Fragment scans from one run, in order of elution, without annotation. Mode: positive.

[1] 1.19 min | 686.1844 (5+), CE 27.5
239.1496, 84; 243.1234, 59; 265.1649, 12; 269.1396, 19;
283.1760, 100; 284.1795, 11; 287.1497, 63; 309.1922, 10;
313.1653, 13; 327.2022, 86; 328.2059, 9; 331.1760, 68;
332.1794, 10; 371.2286, 63; 372.2296, 10; 375.2023, 57;
376.2067, 10; 415.2541, 45; 419.2285, 48; 420.2328, 9;
459.2819, 33; 463.2552, 36; 503.3089, 22; 507.2827, 25;
547.3361, 10; 551.3066, 14; 1332.7499, 43; 1333.7539, 22

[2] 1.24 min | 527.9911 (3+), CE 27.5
127.4324, 37; 145.7401, 40; 157.6640, 46; 550.3877, 67;
649.2025, 76; 772.4060, 76; 1316.3740, 100

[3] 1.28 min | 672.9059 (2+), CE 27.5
95.0494, 8; 99.0447, 6; 111.0443, 12; 112.8962, 4;
113.0603, 7; 130.0868, 4; 131.0712, 7; 133.0864, 100;
134.0901, 6; 135.0036, 5; 137.0605, 7; 145.0786, 3;
151.0975, 4; 155.0709, 11; 175.0976, 4; 177.1127, 25;
195.1240, 5; 199.0980, 5; 207.0161, 4; 239.1502, 7;
243.1249, 5; 283.1781, 5; 287.1505, 4; 1303.7064, 9;
1304.6976, 17; 1305.6989, 57; 1306.6991, 43; 1307.6870, 6

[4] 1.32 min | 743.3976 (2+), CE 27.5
743.4060, 100; 1463.8190, 3

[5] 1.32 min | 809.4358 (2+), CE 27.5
809.4460, 100; 1595.9008, 3

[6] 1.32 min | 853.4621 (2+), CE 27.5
853.4724, 100; 1683.9574, 2

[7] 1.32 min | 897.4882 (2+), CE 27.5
897.4992, 100; 1772.0038, 2

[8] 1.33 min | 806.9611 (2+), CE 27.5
133.0864, 76; 177.1130, 16; 305.1577, 11; 349.1849, 23;
393.2116, 21; 437.2368, 32; 481.2640, 35; 525.2910, 41;
569.3168, 39; 613.3439, 26; 657.3690, 17; 873.4672, 13;
917.4973, 10; 961.5275, 14; 1005.5544, 14; 1093.6117, 11;
1190.6611, 80; 1191.1605, 100; 1191.6465, 25; 1199.6641, 16;
1243.6920, 22; 1287.7170, 32; 1331.7471, 49; 1375.7720, 59;
1419.7942, 41; 1463.8281, 30; 1573.8953, 13; 1574.9032, 17

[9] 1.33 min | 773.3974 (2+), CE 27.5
167.5389, 5; 773.4064, 52; 1507.8486, 100; 1508.8516, 30

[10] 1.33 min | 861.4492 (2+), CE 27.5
187.1066, 5; 831.9672, 2; 861.4595, 83; 1683.9556, 100;
1684.9457, 28

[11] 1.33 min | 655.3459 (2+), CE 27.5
133.0863, 1; 655.3536, 100; 963.5368, 1; 964.0395, 1;
1287.7196, 4; 1288.7128, 1

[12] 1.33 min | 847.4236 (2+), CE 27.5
183.9884, 6; 809.9448, 2; 847.4337, 64; 1655.9026, 100;
1656.8883, 21

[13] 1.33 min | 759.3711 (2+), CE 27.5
164.4207, 7; 759.3774, 30; 1479.7969, 100; 1480.7990, 21

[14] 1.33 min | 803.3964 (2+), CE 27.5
174.2045, 5; 803.4050, 42; 1567.8497, 100; 1568.8433, 15

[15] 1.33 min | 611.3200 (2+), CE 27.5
87.0442, 1; 89.0599, 4; 133.0863, 3; 177.1133, 1;
611.3268, 100; 897.4984, 6; 897.9995, 4; 1199.6648, 5;
1200.6597, 1

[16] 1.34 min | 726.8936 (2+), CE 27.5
111.0443, 10; 133.0863, 100; 177.1127, 17; 277.1054, 15;
321.1320, 19; 365.1579, 25; 409.1850, 24; 453.2107, 27;
497.2369, 39; 541.2642, 33; 585.2904, 27; 629.3173, 11;
801.3934, 9; 845.4142, 9; 889.4435, 13; 933.4717, 14;
977.4930, 8; 1021.5293, 10; 1039.5344, 8; 1065.5521, 8;
1083.5652, 16; 1127.5872, 26; 1171.6136, 44; 1215.6385, 60;
1216.6466, 10; 1259.6647, 54; 1260.6718, 10; 1303.6890, 35

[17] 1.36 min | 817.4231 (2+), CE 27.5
177.3229, 5; 817.4335, 61; 1595.9022, 100; 1596.8960, 24

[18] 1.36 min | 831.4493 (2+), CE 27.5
831.4584, 100; 1639.9271, 2

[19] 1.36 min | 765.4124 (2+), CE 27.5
765.4193, 100; 1507.8529, 3; 1508.8507, 5

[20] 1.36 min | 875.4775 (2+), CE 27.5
875.4855, 100; 1727.9923, 2

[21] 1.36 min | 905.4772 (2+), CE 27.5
196.8901, 5; 905.4859, 100; 1772.0078, 90; 1773.0072, 24

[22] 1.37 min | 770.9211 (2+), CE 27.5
111.0445, 10; 133.0863, 100; 177.1126, 19; 277.1054, 12;
321.1311, 18; 365.1583, 24; 409.1844, 26; 453.2104, 31;
497.2373, 35; 541.2643, 38; 585.2905, 30; 629.3175, 18;
801.3938, 10; 845.4146, 9; 889.4423, 15; 933.4672, 12;
977.4856, 10; 1021.5258, 13; 1127.5837, 11; 1171.6093, 17;
1215.6359, 27; 1259.6680, 44; 1303.6907, 47; 1304.6964, 13;
1347.7196, 48; 1348.7164, 11; 1391.7454, 34; 1503.8138, 11

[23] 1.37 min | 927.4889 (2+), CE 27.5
201.7821, 5; 927.4985, 100; 1816.0317, 87; 1817.0367, 26

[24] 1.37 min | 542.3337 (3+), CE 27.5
133.0861, 100; 166.5770, 38; 172.6823, 44; 186.1121, 39;
222.2030, 52; 252.3706, 64; 283.5776, 46; 332.1935, 63;
337.0659, 72; 1188.3347, 75

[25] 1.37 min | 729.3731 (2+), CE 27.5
133.0862, 4; 157.7554, 7; 729.3801, 42; 1419.7969, 100;
1420.7964, 24

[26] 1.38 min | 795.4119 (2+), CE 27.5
172.4307, 5; 795.4194, 60; 1551.8759, 100; 1552.8772, 23

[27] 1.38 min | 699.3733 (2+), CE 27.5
133.0864, 2; 699.3799, 100; 1375.7738, 3

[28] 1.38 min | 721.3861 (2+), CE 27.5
133.0863, 1; 721.3931, 100; 1419.7954, 3; 1420.7797, 1

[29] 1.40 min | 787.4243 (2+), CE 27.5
133.0863, 1; 787.4325, 100; 1551.8699, 2

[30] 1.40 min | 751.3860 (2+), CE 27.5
133.0845, 6; 162.6469, 7; 751.3929, 53; 1463.8228, 100;
1464.8229, 26

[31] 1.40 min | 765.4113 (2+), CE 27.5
133.0863, 1; 765.4195, 100; 1507.8511, 3; 1508.8413, 1

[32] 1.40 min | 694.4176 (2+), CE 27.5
99.0444, 5; 107.0708, 3; 111.0445, 10; 113.0600, 7;
117.0912, 3; 131.0705, 8; 133.0863, 100; 137.0602, 6;
151.0973, 3; 155.0703, 8; 175.0969, 5; 177.1127, 27;
195.1236, 5; 199.0970, 5; 221.1393, 4; 239.1492, 7;
243.1239, 6; 283.1761, 5; 287.1502, 4; 327.2023, 4;
331.1773, 5; 371.2269, 3; 375.2024, 3; 415.2543, 3;
419.2278, 3; 1348.7122, 10; 1349.7218, 12; 1350.7106, 5

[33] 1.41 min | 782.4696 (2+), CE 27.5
111.0445, 6; 113.0600, 5; 131.0705, 9; 133.0864, 100;
137.0603, 6; 151.0969, 3; 155.0708, 7; 157.0867, 3;
175.0970, 7; 177.1126, 33; 195.1235, 4; 199.0976, 4;
221.1392, 6; 239.1499, 6; 243.1241, 4; 283.1756, 8;
287.1511, 4; 327.2030, 5; 331.1773, 4; 371.2287, 6;
375.2028, 3; 419.2316, 3; 459.2849, 3; 463.2547, 3;
1523.8228, 8; 1524.8278, 36; 1525.8291, 44; 1526.8251, 10

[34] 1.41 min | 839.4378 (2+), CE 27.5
133.0843, 3; 182.2148, 3; 182.3263, 5; 839.4469, 40;
1639.9329, 62; 1640.9302, 100; 1641.9026, 13

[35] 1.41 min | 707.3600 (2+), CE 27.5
133.0864, 10; 152.8634, 7; 177.1131, 3; 707.3671, 41;
1375.7705, 100; 1376.7695, 20

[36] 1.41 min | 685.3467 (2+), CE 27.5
133.0862, 6; 147.9730, 6; 685.3498, 30; 1331.7440, 100;
1332.1827, 2; 1332.7421, 10

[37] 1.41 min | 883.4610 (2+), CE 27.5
191.9983, 5; 883.4719, 91; 1727.9808, 100; 1728.9724, 22

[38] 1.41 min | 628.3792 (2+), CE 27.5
87.0444, 20; 89.0600, 100; 91.0470, 2; 91.9512, 6;
95.0495, 5; 99.0444, 3; 107.0709, 2; 111.0447, 9;
113.0605, 3; 130.0866, 5; 131.0709, 7; 133.0864, 74;
137.0600, 4; 151.0971, 3; 155.0707, 6; 177.1130, 19;
195.1233, 4; 199.0971, 5; 201.1136, 2; 239.1493, 6;
243.1239, 6; 283.1759, 4; 287.1494, 4; 473.3107, 2;
482.4111, 2; 503.3063, 3; 1216.6211, 6; 1217.6390, 10

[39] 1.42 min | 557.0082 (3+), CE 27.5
133.0854, 45; 137.5477, 39; 155.1533, 54; 163.9494, 46;
164.5749, 51; 177.1139, 51; 240.8887, 67; 304.6790, 65;
544.4017, 79; 1128.0156, 92; 1346.8634, 100

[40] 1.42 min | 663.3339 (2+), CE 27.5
133.0844, 10; 143.0790, 7; 177.1118, 3; 663.3399, 24;
1287.7168, 100; 1288.7174, 10

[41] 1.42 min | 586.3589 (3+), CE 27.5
130.7588, 14; 133.0864, 100; 152.1938, 13; 155.0711, 18;
177.1125, 30; 386.0684, 24; 409.1822, 22; 439.1581, 20;
553.4190, 25; 566.3021, 22; 707.3851, 22; 711.4636, 29;
951.4858, 43; 995.5142, 33; 1024.7910, 24; 1248.1067, 25

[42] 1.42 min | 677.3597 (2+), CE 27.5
95.0495, 1; 99.0446, 1; 111.0446, 1; 113.0604, 1;
131.0710, 1; 133.0864, 7; 155.0714, 1; 177.1122, 1;
677.3666, 100; 1331.7424, 4; 1332.7312, 1

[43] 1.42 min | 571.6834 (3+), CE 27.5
133.0864, 100; 135.9309, 30; 177.1126, 39; 210.5968, 38;
302.6800, 39; 323.6400, 44; 393.6226, 53; 396.9954, 72;
408.7559, 41; 408.9385, 42; 761.2443, 46

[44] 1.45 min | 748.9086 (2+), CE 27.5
111.0443, 16; 133.0864, 100; 177.1126, 20; 233.0791, 9;
277.1060, 12; 321.1303, 21; 365.1578, 29; 409.1827, 26;
453.2116, 30; 497.2357, 42; 541.2626, 28; 585.2864, 22;
629.3174, 16; 801.3860, 13; 845.4036, 11; 889.4390, 13;
933.4605, 19; 977.4929, 11; 1021.5115, 13; 1046.9998, 9;
1065.5372, 10; 1127.5681, 23; 1171.5919, 19; 1215.6399, 46;
1259.6638, 58; 1260.6445, 13; 1303.6979, 35; 1347.7191, 33

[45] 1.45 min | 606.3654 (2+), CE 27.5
87.0443, 44; 89.0600, 100; 90.4436, 9; 91.9494, 24;
106.6046, 10; 119.0938, 9; 123.1713, 9; 133.0863, 84;
177.1127, 24; 189.7553, 10; 210.1454, 10; 283.1790, 12;
306.1615, 9; 1118.5508, 11

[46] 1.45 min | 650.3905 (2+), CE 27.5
91.9479, 3; 91.9539, 5; 95.0494, 5; 99.0444, 5;
111.0445, 7; 113.0602, 7; 130.0870, 4; 131.0709, 8;
133.0863, 100; 137.0600, 7; 151.0974, 4; 155.0703, 10;
157.0864, 2; 175.0974, 5; 177.1127, 27; 195.1232, 7;
199.0971, 5; 239.1507, 6; 243.1236, 6; 283.1749, 6;
287.1494, 5; 327.2025, 5; 331.1765, 5; 459.2796, 3;
851.4324, 2; 1112.0742, 2; 1260.6676, 3; 1261.6567, 7

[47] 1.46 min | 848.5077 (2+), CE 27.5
117.0916, 2; 131.0703, 11; 133.0864, 100; 134.0894, 3;
137.0598, 6; 155.0703, 5; 161.0822, 3; 175.0969, 5;
177.1129, 35; 184.1010, 4; 199.0966, 3; 219.1449, 4;
230.1119, 3; 239.1502, 6; 243.1227, 5; 283.1760, 8;
287.1507, 5; 327.2024, 6; 328.7020, 4; 333.1858, 4;
456.0346, 4; 463.2608, 5; 492.5792, 4; 551.3073, 5;
1655.8993, 15; 1656.9156, 79; 1657.9084, 95; 1658.9028, 17

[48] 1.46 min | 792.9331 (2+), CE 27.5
133.0864, 100; 166.8430, 8; 167.3162, 7; 177.1122, 16;
263.0809, 10; 321.1333, 22; 365.1568, 17; 409.1834, 30;
420.3416, 11; 453.2131, 37; 460.4103, 10; 497.2390, 36;
519.2302, 11; 541.2648, 31; 585.2896, 53; 607.2855, 12;
673.3467, 16; 953.2682, 12; 1065.5458, 15; 1070.1440, 12;
1171.2202, 13; 1215.6356, 24; 1259.6721, 26; 1303.6873, 51;
1347.7242, 66; 1391.7483, 67; 1392.7595, 16; 1435.7637, 34

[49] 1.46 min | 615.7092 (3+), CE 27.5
133.0863, 100; 152.0364, 17; 163.6013, 15; 177.1123, 46;
177.6805, 20; 188.8950, 18; 216.4663, 20; 322.6808, 20;
712.1177, 24; 810.5848, 26; 1446.5858, 28

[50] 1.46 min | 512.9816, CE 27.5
57.0180, 89; 91.9532, 39; 108.9459, 13; 128.9326, 11;
144.8108, 13; 184.0739, 39; 187.1351, 13; 350.8729, 14;
396.9920, 13; 477.1881, 100

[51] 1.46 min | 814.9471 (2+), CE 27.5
117.2823, 8; 133.0861, 100; 159.8095, 9; 167.9746, 10;
172.7906, 9; 177.1126, 33; 195.8281, 10; 213.1626, 10;
225.7812, 13; 277.1046, 16; 284.3745, 13; 321.1330, 15;
365.1595, 17; 400.3985, 12; 409.1844, 29; 453.2145, 37;
497.2391, 46; 541.2681, 53; 585.2938, 46; 933.4730, 23;
954.0505, 20; 977.4928, 18; 1259.6532, 27; 1303.6892, 48;
1347.7191, 57; 1391.7460, 69; 1435.7782, 43; 1479.8137, 48

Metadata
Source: Mus musculus
MS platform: Thermo Q Exactive Orbitrap
Study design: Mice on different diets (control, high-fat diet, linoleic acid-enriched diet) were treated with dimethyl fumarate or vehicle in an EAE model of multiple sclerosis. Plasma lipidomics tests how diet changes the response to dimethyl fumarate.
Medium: linoleic acid-enriched diet
Treatment: dimethyl fumarate
Material: blood plasma
This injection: diet: LA; chromatography: Reversed phase; Thermo Acclaim C30 (150 x 2.1mm,3um)
Dataset: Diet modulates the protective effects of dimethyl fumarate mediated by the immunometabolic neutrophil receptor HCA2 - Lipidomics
